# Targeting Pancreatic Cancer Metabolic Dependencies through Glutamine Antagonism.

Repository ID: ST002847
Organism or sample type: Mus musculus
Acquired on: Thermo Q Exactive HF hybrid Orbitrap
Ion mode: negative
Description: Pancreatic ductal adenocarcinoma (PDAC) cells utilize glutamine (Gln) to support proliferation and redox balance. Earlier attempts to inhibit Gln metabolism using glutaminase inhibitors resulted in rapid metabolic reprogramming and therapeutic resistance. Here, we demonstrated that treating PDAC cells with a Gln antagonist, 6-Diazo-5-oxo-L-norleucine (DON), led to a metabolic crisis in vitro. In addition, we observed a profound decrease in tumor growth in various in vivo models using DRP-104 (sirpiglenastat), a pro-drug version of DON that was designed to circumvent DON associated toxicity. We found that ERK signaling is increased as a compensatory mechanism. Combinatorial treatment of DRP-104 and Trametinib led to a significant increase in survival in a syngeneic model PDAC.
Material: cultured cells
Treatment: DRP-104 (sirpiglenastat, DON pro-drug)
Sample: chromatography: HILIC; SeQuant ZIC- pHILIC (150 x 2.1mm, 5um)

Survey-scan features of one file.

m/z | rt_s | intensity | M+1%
170.020 | 783 | 4.7e4 | -
235.953 | 783 | 3.6e4 | -
177.040 | 783 | 3.6e4 | -
167.057 | 783 | 3.5e4 | -
228.931 | 783 | 3.5e4 | -
530.171 | 783 | 2.8e4 | -
127.982 | 785 | 5.2e4 | -
172.915 | 785 | 4.4e4 | -
90.970 | 785 | 3.5e4 | -
313.930 | 785 | 3.2e4 | -
239.016 | 785 | 2.8e4 | -
78.012 | 786 | 4.0e4 | -
166.015 | 786 | 3.6e4 | -
116.927 | 786 | 2.8e4 | -
94.963 | 787 | 1.3e5 | -
91.005 | 787 | 4.2e4 | -
243.023 | 787 | 3.5e4 | -
150.030 | 787 | 3.4e4 | -
76.957 | 787 | 3.3e4 | -
78.011 | 788 | 4.9e4 | -
207.829 | 788 | 4.2e4 | -
150.030 | 788 | 4.0e4 | -
74.990 | 790 | 1.7e5 | -
139.006 | 790 | 1.5e5 | -
322.044 | 790 | 1.3e5 | -
157.122 | 790 | 4.0e4 | -
377.022 | 791 | 1.2e5 | -
121.875 | 791 | 6.2e4 | -
77.989 | 791 | 5.4e4 | -
241.011 | 791 | 5.0e4 | -
121.898 | 791 | 4.8e4 | -
111.008 | 791 | 4.2e4 | -
689.105 | 791 | 3.9e4 | -
76.981 | 791 | 3.5e4 | -
230.014 | 791 | 3.4e4 | -
166.092 | 791 | 3.0e4 | -
175.024 | 791 | 2.9e4 | -
121.853 | 792 | 6.3e4 | -
172.024 | 792 | 4.9e4 | -
91.037 | 792 | 3.8e4 | -
